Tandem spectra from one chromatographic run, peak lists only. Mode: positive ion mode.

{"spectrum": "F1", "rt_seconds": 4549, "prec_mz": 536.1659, "peaks": [[503.1075, 12], [476.8702, 11], [417.8574, 5], [415.0369, 54], [359.0288, 16], [344.9766, 11], [341.0181, 8], [326.9658, 2], [299.0620, 100], [297.0830, 3], [281.0514, 56], [239.0949, 6], [223.0636, 10], [221.0843, 10], [167.0555, 12], [149.0450, 39]]}

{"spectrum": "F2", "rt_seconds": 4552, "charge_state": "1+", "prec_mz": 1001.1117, "peaks": [[985.1333, 6], [984.2499, 68], [983.1646, 100], [965.1578, 21], [958.8831, 7], [957.2670, 9], [956.1458, 17], [951.6835, 10], [948.2748, 9], [942.9550, 11], [941.0779, 17], [927.0077, 10], [881.2169, 11], [878.0759, 7], [858.1101, 7], [780.3597, 6], [731.0448, 7], [618.7771, 9], [583.5061, 6], [572.7811, 9], [569.4451, 6], [352.7138, 7]]}

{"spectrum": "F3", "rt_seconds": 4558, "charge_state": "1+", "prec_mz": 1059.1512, "peaks": [[1017.7643, 77], [867.4780, 82], [746.9962, 68], [556.7711, 63], [522.4789, 74], [499.4683, 62], [305.2954, 68], [301.9613, 57], [257.9011, 73], [226.1711, 75], [201.1281, 100], [176.1779, 65], [142.8191, 57], [112.8668, 71], [97.0752, 59]]}

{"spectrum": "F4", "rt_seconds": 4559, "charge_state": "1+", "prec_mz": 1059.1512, "peaks": [[1059.1404, 20], [1043.2075, 3], [1042.2749, 100], [1041.2388, 6]]}

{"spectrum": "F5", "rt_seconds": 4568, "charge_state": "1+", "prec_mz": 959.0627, "peaks": [[942.1890, 100], [941.1698, 58], [924.0494, 3], [917.0789, 3], [901.7693, 3], [899.1758, 6], [898.5018, 3], [647.9402, 10], [646.9246, 20]]}

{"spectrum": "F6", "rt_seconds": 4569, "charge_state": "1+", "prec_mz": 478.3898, "peaks": [[469.4170, 13], [462.3253, 7], [461.3678, 63], [460.5077, 100], [459.5524, 11], [450.5089, 11], [447.8235, 7], [443.4213, 11], [442.5252, 8], [441.4696, 8], [436.5045, 8], [433.3784, 6], [420.2809, 25], [419.2991, 6], [418.3201, 16], [417.4491, 8], [415.6647, 9], [405.3403, 6], [404.3155, 6], [360.7530, 7], [346.2594, 6], [331.2389, 6]]}

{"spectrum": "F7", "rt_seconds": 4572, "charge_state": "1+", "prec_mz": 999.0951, "peaks": [[999.0928, 100], [773.1541, 4], [746.4743, 4], [732.2453, 5], [513.5788, 4], [433.1782, 4], [358.9381, 3], [305.9074, 4], [200.2041, 4], [104.0097, 4]]}

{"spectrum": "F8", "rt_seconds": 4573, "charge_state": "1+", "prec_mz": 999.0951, "peaks": [[990.0807, 15], [982.2935, 100], [981.2561, 96], [980.5454, 15], [969.7284, 15], [964.2666, 21], [963.3818, 11], [953.0988, 13], [942.6993, 11], [940.8474, 11], [939.2925, 17], [913.3063, 9], [912.5536, 18], [911.2073, 10], [866.4641, 10], [852.7780, 8], [851.6288, 9], [755.1947, 16], [746.8246, 19], [673.9523, 8], [672.6276, 7], [629.6416, 15]]}

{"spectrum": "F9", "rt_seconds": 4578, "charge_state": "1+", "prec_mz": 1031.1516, "peaks": [[1014.3627, 68], [1013.3811, 100], [1001.1438, 10], [996.7957, 9], [995.0087, 14], [984.5194, 7], [977.1127, 11], [972.9302, 11], [971.2397, 20], [956.8126, 16], [955.0042, 20], [953.3929, 13], [931.7522, 12], [914.0663, 7], [860.8037, 6], [827.4554, 7], [793.7261, 9], [662.8158, 9], [656.6163, 9], [630.6934, 7], [556.4923, 7], [197.1534, 11]]}

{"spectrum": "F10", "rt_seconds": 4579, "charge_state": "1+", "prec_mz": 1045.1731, "peaks": [[1036.6388, 9], [1028.1008, 70], [1027.1923, 100], [1016.3243, 14], [1010.1792, 8], [1009.1682, 13], [1002.4431, 10], [1001.2994, 8], [995.8276, 7], [987.1002, 13], [985.1150, 12], [973.1989, 11], [958.2057, 9], [947.8433, 13], [914.7065, 8], [885.6365, 14], [863.0214, 16], [759.9562, 10], [751.8007, 10], [688.8184, 8], [617.4759, 8], [530.5037, 8]]}

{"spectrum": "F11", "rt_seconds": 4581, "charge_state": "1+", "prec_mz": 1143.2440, "peaks": [[1127.4050, 22], [1126.5266, 100], [1125.4257, 85], [1111.3746, 26], [1099.0281, 15], [1083.4556, 23], [1068.2010, 22], [1067.2100, 15], [1056.7079, 24], [1046.2791, 17], [1031.3376, 14], [1030.4257, 24], [891.6177, 34], [867.0514, 16], [787.5858, 19], [771.5864, 18], [704.6648, 19], [639.7526, 17], [587.5417, 17], [315.2465, 19], [301.3008, 19], [271.0347, 13]]}

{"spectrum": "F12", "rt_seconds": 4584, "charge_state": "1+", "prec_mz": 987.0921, "peaks": [[970.8622, 5], [970.1205, 100], [968.9232, 18], [951.1826, 3], [941.1819, 3], [934.1328, 2], [929.9508, 2], [928.0315, 3], [927.1854, 5], [606.8335, 3], [493.4367, 2]]}

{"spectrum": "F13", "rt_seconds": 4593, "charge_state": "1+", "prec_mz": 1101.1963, "peaks": [[1085.0983, 3], [1084.3417, 100], [1082.8684, 5], [1066.4795, 3]]}

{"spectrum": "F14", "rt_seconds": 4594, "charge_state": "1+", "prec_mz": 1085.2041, "peaks": [[1068.2400, 53], [1067.3351, 100], [1050.3074, 7], [1049.2142, 9], [1043.3351, 6], [1040.8303, 7], [1032.1759, 5], [1027.2122, 9], [1026.1699, 13], [1025.2148, 18], [1024.3942, 18], [1019.2092, 5], [1010.7524, 6], [958.0536, 5], [953.7422, 9], [846.9045, 5], [832.8866, 7], [655.5907, 5], [601.9545, 6], [544.8611, 5], [537.0704, 10], [417.4460, 8]]}

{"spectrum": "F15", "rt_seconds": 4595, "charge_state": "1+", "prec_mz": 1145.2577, "peaks": [[1129.4769, 27], [1128.4589, 84], [1127.1587, 100], [1107.3611, 34], [1085.9214, 31], [1085.3176, 20], [1081.6299, 27], [1055.1664, 41], [1050.1659, 53], [1042.0403, 29], [992.2147, 22], [991.0804, 44], [979.3606, 20], [963.2452, 26], [903.1643, 32], [898.2678, 21], [893.8676, 43], [892.7694, 87], [891.7244, 30], [685.0176, 46], [570.6757, 28], [481.4474, 25]]}

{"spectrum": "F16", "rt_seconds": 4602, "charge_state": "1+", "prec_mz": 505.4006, "peaks": [[505.4041, 63], [497.2530, 15], [489.1407, 10], [488.4151, 22], [487.4472, 100], [469.5048, 11], [463.2952, 6], [459.5337, 7], [447.4674, 14], [445.4647, 13], [443.9581, 4], [429.3278, 8], [426.4281, 4], [418.2950, 6], [417.1564, 9], [343.2544, 6], [333.3053, 4], [295.0099, 7], [283.1737, 14], [281.9828, 12], [281.1582, 9], [269.1259, 4]]}

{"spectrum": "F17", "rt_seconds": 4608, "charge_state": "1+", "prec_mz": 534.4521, "peaks": [[526.3610, 6], [525.2859, 5], [517.4080, 52], [516.4968, 100], [499.5868, 12], [498.4998, 11], [492.5372, 5], [490.4795, 5], [476.3461, 19], [475.3843, 15], [474.4058, 25], [461.5164, 6], [459.4788, 6], [457.4632, 5], [394.3748, 5]]}

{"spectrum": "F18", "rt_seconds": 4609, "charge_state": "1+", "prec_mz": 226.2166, "peaks": [[209.1666, 19], [208.1335, 32], [191.1562, 3], [184.1988, 4], [180.0491, 4], [169.1688, 5], [167.1346, 100], [166.0821, 48], [155.1289, 4], [152.1515, 2], [150.0681, 30], [141.1793, 23], [138.1524, 5], [136.1460, 2], [124.1147, 2], [123.1658, 12], [122.0461, 3], [100.0711, 29]]}

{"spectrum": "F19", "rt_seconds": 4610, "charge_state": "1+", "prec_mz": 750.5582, "peaks": [[733.6628, 52], [732.5920, 100], [727.8807, 13], [719.2507, 9], [715.9183, 9], [714.6735, 31], [705.4757, 11], [704.5614, 13], [692.7267, 21], [690.6586, 25], [676.5255, 10], [663.7241, 17], [626.7257, 11], [609.5229, 15], [494.3940, 11], [479.5654, 11], [392.3335, 13], [390.3841, 31], [387.3708, 23], [364.3456, 33], [361.2808, 9], [342.2376, 10]]}

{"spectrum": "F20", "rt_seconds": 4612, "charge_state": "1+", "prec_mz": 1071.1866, "peaks": [[1054.2247, 100], [1053.2446, 62], [1051.6501, 12], [1041.4683, 11], [1035.2073, 8], [1011.9626, 9], [1011.1252, 27], [982.0858, 12], [977.2875, 8], [969.2786, 11], [944.8966, 8], [940.5022, 9], [937.1227, 10], [925.9258, 11], [920.2684, 9], [909.9048, 9], [883.6472, 9], [866.0144, 10], [756.5385, 10], [635.5753, 8], [625.1004, 11], [253.2552, 8]]}

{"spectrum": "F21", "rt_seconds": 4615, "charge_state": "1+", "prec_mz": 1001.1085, "peaks": [[986.4913, 6], [984.0533, 100], [983.1438, 89], [982.4099, 13], [971.9839, 9], [969.8882, 8], [967.7275, 13], [965.7144, 6], [953.9203, 8], [942.6136, 13], [941.0031, 34], [938.9164, 11], [937.2599, 10], [924.6027, 7], [913.0350, 6], [910.8180, 7], [869.2642, 10], [829.2441, 8], [813.0123, 7], [478.1269, 9], [475.5289, 6], [433.4904, 6]]}

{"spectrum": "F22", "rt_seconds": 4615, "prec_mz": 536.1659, "peaks": [[503.1076, 11], [476.8708, 12], [417.8574, 5], [415.0369, 55], [359.0289, 16], [344.9764, 11], [341.0184, 8], [326.9653, 2], [320.9204, 2], [299.0620, 100], [297.0825, 3], [281.0515, 57], [239.0948, 6], [223.0636, 8], [221.0844, 10], [167.0556, 11], [149.0450, 39]]}

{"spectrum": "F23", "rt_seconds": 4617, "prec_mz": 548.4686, "peaks": [[448.7113, 70], [387.7429, 65], [318.1137, 69], [298.1566, 66], [279.9763, 75], [243.1564, 84], [237.8971, 70], [225.1671, 66], [195.0837, 69], [145.1250, 69], [133.0862, 100], [123.1176, 88], [120.9963, 89], [112.8492, 62], [112.1322, 70], [112.0353, 65], [106.9020, 81], [100.0063, 75], [97.0424, 67], [92.8832, 60]]}

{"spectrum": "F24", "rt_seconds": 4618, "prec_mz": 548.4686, "peaks": [[540.4283, 6], [531.4116, 68], [530.5310, 100], [529.8958, 7], [513.4395, 7], [512.5106, 8], [505.3166, 5], [491.3416, 12], [490.4769, 17], [489.3672, 12], [488.2516, 13], [475.4903, 81], [472.3857, 6], [471.3863, 12], [461.3180, 7], [448.8332, 6], [418.4340, 11], [380.3820, 7], [361.2542, 9], [309.3116, 5], [305.1532, 6], [296.2170, 6]]}

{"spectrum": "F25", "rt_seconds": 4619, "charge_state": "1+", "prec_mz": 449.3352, "peaks": [[433.2427, 25], [432.4499, 13], [431.4328, 100], [415.4013, 4], [413.5004, 15], [405.4106, 10], [403.3701, 8], [393.4577, 5], [391.2728, 28], [389.4646, 20], [388.7306, 6], [387.3770, 7], [350.2626, 5], [310.0242, 6], [309.2489, 31], [305.0979, 4], [292.0193, 5], [291.2228, 72], [290.3222, 75], [289.1490, 37], [263.2749, 4], [193.1691, 4]]}

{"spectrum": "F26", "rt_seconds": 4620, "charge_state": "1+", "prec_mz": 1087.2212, "peaks": [[1070.3301, 51], [1069.3458, 100], [1066.6240, 20], [1058.8794, 22], [1057.6440, 14], [1052.3726, 14], [1051.2506, 24], [1043.5780, 17], [1029.1951, 28], [1027.9998, 14], [1027.0220, 39], [1015.0210, 14], [1013.1952, 27], [985.7833, 13], [973.3195, 18], [955.1139, 28], [867.1018, 15], [861.6455, 15], [843.7643, 14], [752.8905, 12], [725.8925, 15], [609.6973, 14]]}

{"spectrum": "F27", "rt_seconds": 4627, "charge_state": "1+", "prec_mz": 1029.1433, "peaks": [[1013.5692, 7], [1012.2532, 100], [1011.2638, 83], [969.7904, 9], [969.0331, 10], [944.9536, 12], [916.8660, 6], [899.0018, 6], [787.0992, 8], [766.6794, 6], [749.9692, 6], [744.6356, 6], [694.7836, 9], [664.1136, 9], [650.4178, 5], [612.8374, 5], [599.7555, 6], [573.5681, 6], [550.9136, 6], [376.3174, 7], [352.2922, 7], [246.9958, 8]]}

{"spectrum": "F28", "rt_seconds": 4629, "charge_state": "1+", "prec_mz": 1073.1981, "peaks": [[1056.2625, 100], [1055.1381, 73], [1044.2206, 17], [1015.1138, 13], [1014.0121, 30], [1012.9855, 51], [999.9775, 11], [988.3857, 11], [985.5859, 8], [940.1248, 11], [923.9159, 10], [841.0204, 9], [793.3672, 9], [791.7437, 13], [781.3691, 15], [769.0912, 8], [745.8647, 8], [733.4908, 10], [715.7100, 11], [708.7233, 9], [465.5358, 9], [255.1341, 8]]}

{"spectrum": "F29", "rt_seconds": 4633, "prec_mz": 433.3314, "peaks": [[322.9162, 3], [320.9195, 4], [212.9470, 3], [210.9501, 30], [208.9532, 20], [98.9844, 100]]}

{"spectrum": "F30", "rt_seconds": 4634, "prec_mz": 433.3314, "peaks": [[416.4089, 18], [415.4726, 36], [375.2694, 6], [373.3537, 7], [359.2184, 4], [345.2869, 5], [323.8824, 6], [322.9261, 95], [321.8969, 8], [320.9295, 100], [320.0501, 4], [318.8788, 19], [307.2752, 5], [293.2280, 10], [289.1557, 39], [275.2199, 45], [210.9195, 14], [208.9565, 9], [149.0614, 7], [141.1434, 26], [127.1143, 17], [123.1021, 3]]}

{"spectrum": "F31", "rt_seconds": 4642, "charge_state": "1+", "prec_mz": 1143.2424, "peaks": [[1143.2306, 100], [1127.3114, 15], [1126.3219, 64], [1125.0725, 23], [1105.9879, 7], [1100.1277, 9], [1083.0433, 15], [1069.1527, 9], [1044.1053, 13], [1040.9242, 13], [999.3204, 9], [911.7566, 8], [903.1055, 7], [901.1487, 12], [899.8904, 8], [891.6125, 7], [813.8644, 6], [809.7340, 9], [732.9426, 8], [677.5126, 9], [636.1635, 7], [486.4518, 10]]}

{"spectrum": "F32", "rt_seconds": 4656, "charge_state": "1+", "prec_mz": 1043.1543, "peaks": [[1026.2638, 97], [1025.2014, 100], [1009.2952, 14], [1008.2299, 14], [1001.1312, 18], [998.0491, 20], [997.3361, 22], [983.9778, 20], [983.0688, 51], [982.1265, 12], [965.4413, 10], [955.8627, 11], [955.1055, 10], [926.7378, 22], [911.1991, 11], [885.3508, 13], [881.8354, 12], [840.0723, 17], [779.3090, 10], [627.0721, 19], [611.5115, 13], [423.8058, 13]]}

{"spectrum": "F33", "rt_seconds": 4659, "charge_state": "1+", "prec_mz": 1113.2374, "peaks": [[1096.4635, 24], [1095.2882, 100], [1090.4137, 10], [1071.2867, 6], [1069.1927, 8], [1068.2390, 6], [1051.1420, 13], [1019.3459, 8], [1011.0596, 6], [1007.6987, 7], [985.1088, 9], [963.6216, 12], [921.3425, 7], [860.8459, 5], [842.8501, 8], [789.2864, 11], [759.6870, 6], [701.6775, 9], [685.5113, 8], [635.2242, 6], [608.7747, 7], [312.8441, 10]]}

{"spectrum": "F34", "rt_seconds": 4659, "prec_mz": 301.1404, "peaks": [[301.1412, 100], [283.1998, 3], [282.3231, 3], [277.8241, 6], [240.9422, 6], [240.2320, 24], [221.0566, 2], [197.0196, 3], [191.0674, 2], [189.1691, 3], [181.0681, 2], [137.9980, 3], [123.1579, 2], [121.1487, 2], [106.9013, 3]]}

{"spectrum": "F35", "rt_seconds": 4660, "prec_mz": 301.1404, "peaks": [[284.1144, 42], [283.2768, 100], [269.2194, 12], [267.2113, 8], [263.3221, 11], [259.2382, 13], [257.1633, 10], [256.2702, 18], [255.3001, 9], [248.2199, 10], [241.2162, 25], [237.0697, 7], [235.2904, 25], [208.9520, 8], [199.2117, 12], [191.0761, 18], [181.1265, 7], [173.1498, 9], [165.1026, 11], [164.1875, 10], [163.1058, 12], [145.0668, 6]]}

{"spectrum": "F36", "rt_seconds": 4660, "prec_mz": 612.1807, "peaks": [[491.0547, 5], [420.9936, 6], [417.0352, 13], [415.0385, 4], [402.9840, 10], [357.0678, 100], [356.0706, 38], [355.0702, 63], [301.0591, 11], [300.0632, 6], [299.0623, 13], [287.0065, 9], [285.0101, 11], [283.0481, 6], [281.0509, 7], [241.0910, 5], [240.0958, 5], [239.0952, 13], [223.0804, 8], [222.0848, 6], [221.0842, 21], [149.0450, 15]]}

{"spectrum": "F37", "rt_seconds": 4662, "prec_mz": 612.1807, "peaks": [[595.4684, 9], [594.6290, 8], [593.7181, 9], [579.1948, 9], [554.5180, 2], [491.1581, 2], [373.1871, 6], [372.2398, 3], [371.1736, 4], [358.1093, 2], [357.0609, 100], [356.0810, 38], [355.0575, 58], [283.0408, 3], [282.1094, 2], [281.1663, 6], [221.0477, 4]]}

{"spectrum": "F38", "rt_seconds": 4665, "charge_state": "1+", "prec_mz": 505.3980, "peaks": [[497.0716, 21], [488.4756, 37], [487.4908, 100], [473.4392, 16], [470.5749, 8], [469.4692, 14], [459.7994, 13], [448.5158, 8], [447.2902, 9], [445.3873, 23], [431.4081, 17], [429.5255, 7], [428.3620, 12], [427.4480, 7], [421.2956, 12], [417.2735, 10], [283.0394, 17], [282.0970, 7], [281.1848, 16], [253.0491, 7], [237.2003, 10], [234.9909, 8]]}

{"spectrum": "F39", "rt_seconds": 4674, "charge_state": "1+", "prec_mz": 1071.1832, "peaks": [[1055.2872, 100], [1054.3466, 74], [1043.2679, 20], [1028.8325, 31], [1014.0516, 25], [1013.1882, 59], [1012.1779, 52], [998.1006, 16], [987.4386, 18], [983.9320, 32], [962.2344, 18], [941.9473, 16], [923.0496, 14], [903.9333, 18], [869.8193, 19], [837.9893, 12], [814.8583, 31], [781.8276, 14], [741.5605, 13], [726.9150, 13], [661.6187, 15], [610.4540, 14]]}

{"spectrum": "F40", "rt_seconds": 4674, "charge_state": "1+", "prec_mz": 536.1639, "peaks": [[503.1067, 3], [476.8701, 9], [417.8574, 8], [415.0367, 46], [359.0286, 16], [344.9763, 21], [341.0178, 7], [326.9657, 4], [320.9191, 2], [299.0619, 100], [281.0513, 54], [239.0947, 6], [225.0430, 3], [223.0633, 10], [221.0841, 10], [167.0555, 16], [149.0450, 48]]}

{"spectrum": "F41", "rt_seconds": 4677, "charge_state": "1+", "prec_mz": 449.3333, "peaks": [[433.2325, 29], [432.3263, 23], [431.4118, 85], [415.3411, 5], [413.4771, 11], [395.4855, 6], [391.4232, 18], [390.3729, 11], [375.3538, 11], [349.2081, 6], [337.3902, 6], [335.4161, 9], [309.2624, 39], [308.2643, 29], [307.2472, 5], [291.3006, 100], [290.2686, 58], [284.1743, 6], [195.1821, 5], [150.0869, 7], [141.0688, 59], [109.0455, 5]]}

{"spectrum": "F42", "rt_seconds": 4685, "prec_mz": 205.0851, "peaks": [[187.9637, 33], [187.0204, 99], [177.1960, 22], [169.1415, 19], [163.9912, 27], [163.0015, 52], [162.1449, 4], [161.1619, 12], [159.1960, 8], [157.0451, 5], [149.0716, 100], [143.1477, 13], [135.1197, 15], [131.1086, 9], [125.0889, 5], [123.1568, 6], [122.0482, 2], [121.1512, 15], [118.9873, 6]]}

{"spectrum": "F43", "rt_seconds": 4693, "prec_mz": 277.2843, "peaks": [[260.1573, 5], [259.2228, 12], [221.2447, 5], [217.1887, 3], [203.1755, 7], [146.8953, 3], [146.1460, 100]]}

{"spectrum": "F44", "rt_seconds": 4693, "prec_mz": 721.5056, "peaks": [[716.2224, 6], [662.8226, 5], [661.5534, 7], [595.3372, 8], [589.5416, 7], [531.7466, 7], [346.7327, 5], [231.7664, 7], [185.0767, 11], [184.0734, 100], [175.1075, 6], [174.9709, 6], [136.8990, 5]]}

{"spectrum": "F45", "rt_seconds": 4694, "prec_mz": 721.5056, "peaks": [[713.1628, 8], [705.6309, 11], [704.6857, 55], [703.7261, 100], [702.8735, 42], [686.9609, 15], [685.6530, 11], [663.7384, 9], [661.7415, 26], [619.5550, 11], [606.7006, 9], [595.5149, 24], [580.6830, 8], [575.6647, 10], [547.2609, 12], [533.2869, 8], [501.4491, 9], [489.7548, 10], [477.3632, 8], [464.4311, 9], [381.2859, 12], [184.0651, 8]]}

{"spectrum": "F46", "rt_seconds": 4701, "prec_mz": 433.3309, "peaks": [[322.9154, 4], [320.9193, 5], [212.9474, 3], [210.9499, 26], [208.9530, 22], [149.0231, 2], [98.9843, 100]]}

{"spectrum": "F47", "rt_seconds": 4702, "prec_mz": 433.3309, "peaks": [[416.3388, 15], [415.3392, 26], [397.4341, 3], [391.3564, 2], [375.3515, 5], [373.3078, 4], [345.2286, 4], [323.8992, 4], [322.9212, 74], [321.9524, 7], [320.9355, 100], [318.9504, 11], [307.2608, 8], [293.1794, 8], [289.2067, 25], [275.1019, 25], [210.9467, 10], [209.0978, 7], [149.0801, 6], [141.0653, 22], [127.0896, 13], [99.0312, 3]]}

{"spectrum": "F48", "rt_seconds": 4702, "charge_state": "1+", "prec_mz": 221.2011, "peaks": [[221.2013, 100], [193.1219, 1], [192.1622, 1], [179.1070, 1], [165.0548, 1], [161.0966, 1], [160.9269, 2], [151.1233, 1], [137.0598, 1]]}

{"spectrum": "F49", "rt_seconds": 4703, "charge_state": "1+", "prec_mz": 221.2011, "peaks": [[204.1696, 8], [203.1861, 100], [193.1953, 18], [179.2077, 4], [175.1973, 20], [165.1373, 9], [163.1027, 9], [161.0455, 20], [160.0369, 2], [149.1895, 2], [147.0977, 8], [135.1586, 5], [123.1087, 16], [111.0317, 6]]}

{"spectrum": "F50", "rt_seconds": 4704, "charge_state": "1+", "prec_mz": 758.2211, "peaks": [[503.1075, 2], [475.0019, 3], [429.0910, 9], [418.9956, 2], [415.0369, 34], [400.9873, 3], [359.0289, 51], [355.0701, 28], [344.9769, 12], [341.0183, 22], [299.0622, 68], [285.0098, 9], [281.0516, 36], [239.0949, 18], [225.0432, 18], [221.0845, 22], [184.0735, 100], [167.0555, 13], [149.0451, 43]]}

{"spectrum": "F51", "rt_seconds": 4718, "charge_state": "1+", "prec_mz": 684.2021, "peaks": [[552.6075, 100], [534.6020, 4], [429.0880, 3], [418.9953, 8], [400.9846, 13], [359.0287, 99], [355.0697, 26], [342.9977, 4], [341.0179, 45], [324.9867, 8], [299.0620, 22], [296.3316, 12], [285.0097, 36], [281.0515, 12], [266.9997, 3], [239.0948, 23], [225.0428, 40], [223.0639, 6], [221.0843, 34], [167.0553, 13], [149.0450, 43], [132.1383, 20]]}

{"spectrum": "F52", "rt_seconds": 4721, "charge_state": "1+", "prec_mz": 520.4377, "peaks": [[511.6989, 5], [504.2506, 16], [503.3762, 100], [502.4752, 60], [486.4356, 4], [485.5228, 13], [484.5004, 6], [476.5024, 4], [462.3951, 6], [461.3970, 13], [460.3280, 11], [459.5505, 5], [447.3929, 3], [444.4126, 5], [442.4405, 3], [436.2350, 4], [432.4839, 5], [430.3329, 3], [388.3495, 3], [373.3507, 3], [371.2038, 8], [222.1951, 3]]}

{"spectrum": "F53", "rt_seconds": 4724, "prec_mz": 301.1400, "peaks": [[284.2448, 20], [283.2952, 100], [271.3254, 12], [259.1060, 32], [256.1962, 5], [245.1764, 12], [244.1766, 8], [243.1904, 19], [241.9212, 8], [241.1952, 43], [240.2839, 62], [227.0996, 6], [225.0136, 13], [211.2390, 15], [194.8041, 7], [193.1155, 5], [179.1016, 7], [170.9658, 9], [156.9189, 4], [155.1283, 14], [150.8424, 5], [138.9341, 6]]}

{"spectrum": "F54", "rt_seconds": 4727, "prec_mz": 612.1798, "peaks": [[420.9925, 13], [417.0349, 11], [402.9829, 16], [357.0677, 100], [356.0708, 38], [355.0702, 63], [301.0592, 21], [300.0623, 9], [299.0622, 22], [287.0066, 30], [286.0097, 14], [285.0098, 38], [283.0490, 8], [281.0515, 15], [241.0916, 10], [239.0949, 23], [223.0811, 14], [222.0848, 9], [221.0843, 34], [167.0556, 11], [151.0416, 7], [149.0449, 33]]}

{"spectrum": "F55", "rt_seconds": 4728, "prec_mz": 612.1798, "peaks": [[595.5143, 9], [594.5969, 11], [593.6497, 7], [579.2117, 10], [536.5163, 2], [373.2220, 4], [371.2544, 2], [357.0639, 100], [356.0514, 31], [355.0854, 49], [283.1264, 7], [282.0650, 2], [281.0945, 5], [223.0073, 3], [221.0228, 6]]}

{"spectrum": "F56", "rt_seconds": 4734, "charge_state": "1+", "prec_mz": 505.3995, "peaks": [[497.1486, 20], [489.3561, 9], [488.4723, 11], [487.4283, 100], [473.8062, 5], [469.4518, 7], [463.2330, 10], [461.5027, 9], [447.3887, 18], [446.5022, 5], [445.3158, 21], [431.3216, 7], [429.4115, 9], [419.6896, 5], [417.1064, 13], [415.3405, 5], [403.8503, 8], [345.2291, 6], [343.1228, 6], [283.1514, 20], [281.1011, 9], [220.8934, 4]]}

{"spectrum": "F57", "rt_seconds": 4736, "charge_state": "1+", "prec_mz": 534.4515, "peaks": [[526.0594, 4], [518.6264, 5], [517.4200, 24], [516.4658, 100], [507.3906, 9], [499.4862, 12], [498.6765, 11], [493.1778, 4], [492.5185, 6], [477.4117, 6], [476.4908, 18], [475.3537, 13], [474.2846, 30], [460.4216, 5], [459.7439, 4], [449.2274, 6], [439.3347, 4], [432.5058, 5], [403.1543, 6], [385.3285, 6], [366.3032, 4], [355.3111, 6]]}

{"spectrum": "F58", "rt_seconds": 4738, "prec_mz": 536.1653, "peaks": [[503.1076, 12], [476.8705, 18], [451.8615, 2], [417.8575, 6], [415.0368, 56], [359.0288, 16], [344.9767, 12], [341.0181, 7], [326.9653, 2], [320.9196, 2], [299.0620, 100], [297.0824, 3], [281.0513, 55], [239.0950, 6], [225.0428, 2], [223.0635, 10], [221.0843, 8], [167.0555, 13], [149.0449, 40]]}

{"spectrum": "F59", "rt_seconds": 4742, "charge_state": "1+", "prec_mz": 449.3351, "peaks": [[433.1711, 38], [432.5005, 18], [431.4283, 100], [417.3792, 7], [414.3289, 7], [413.4581, 19], [407.1917, 6], [393.2431, 6], [391.3544, 24], [389.1088, 30], [365.1435, 9], [361.2430, 7], [309.1795, 21], [308.2831, 22], [307.3155, 10], [291.1596, 64], [290.1703, 97], [289.0893, 37], [142.1158, 45], [141.0739, 55], [99.0543, 12], [86.0951, 9]]}

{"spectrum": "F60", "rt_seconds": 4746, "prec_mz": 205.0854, "peaks": [[194.8151, 5], [188.9975, 4], [188.1630, 20], [187.1392, 97], [177.0470, 25], [174.8501, 8], [169.2154, 12], [164.0463, 40], [163.1101, 41], [161.9826, 5], [149.1081, 100], [147.0594, 19], [145.9277, 5], [135.1292, 35], [130.9011, 5], [109.0807, 26]]}

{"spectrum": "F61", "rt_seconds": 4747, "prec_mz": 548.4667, "peaks": [[525.5744, 73], [435.9326, 72], [309.9353, 66], [281.7831, 65], [280.7025, 63], [262.8379, 67], [180.1021, 59], [179.0440, 58], [120.9949, 100], [109.1008, 67], [99.0001, 65], [95.0861, 76]]}

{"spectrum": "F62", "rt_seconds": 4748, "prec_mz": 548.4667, "peaks": [[531.4874, 100], [530.5706, 87], [529.6959, 13], [513.4880, 18], [512.6060, 16], [490.4400, 24], [489.4297, 19], [488.5146, 26], [475.4478, 94], [474.7455, 19], [471.4323, 17], [464.4712, 9], [463.1666, 6], [451.2943, 6], [447.3128, 6], [422.4782, 12], [418.3804, 14], [417.3605, 6], [405.4276, 8], [362.2975, 7], [306.2297, 7], [290.3171, 8]]}

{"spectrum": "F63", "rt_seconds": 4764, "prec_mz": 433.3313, "peaks": [[416.3231, 14], [415.4517, 24], [395.1782, 2], [375.3193, 6], [345.2107, 3], [323.8929, 6], [322.9770, 71], [321.9598, 8], [320.9300, 100], [318.9606, 14], [307.2812, 8], [293.1999, 9], [289.1593, 28], [286.7615, 2], [275.1299, 27], [210.9331, 11], [208.9382, 5], [149.0284, 7], [141.0693, 14], [127.0846, 15], [123.1300, 2], [99.0226, 4]]}

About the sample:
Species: Homo sapiens
Mass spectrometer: LTQ Orbitrap Velos
Preparation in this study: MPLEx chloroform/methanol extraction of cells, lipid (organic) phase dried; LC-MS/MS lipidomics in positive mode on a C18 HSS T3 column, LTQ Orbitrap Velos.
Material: primary lung fibroblasts
Treatment: mock infection (control)
Method: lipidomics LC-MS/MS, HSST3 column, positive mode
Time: 24 h
Dataset: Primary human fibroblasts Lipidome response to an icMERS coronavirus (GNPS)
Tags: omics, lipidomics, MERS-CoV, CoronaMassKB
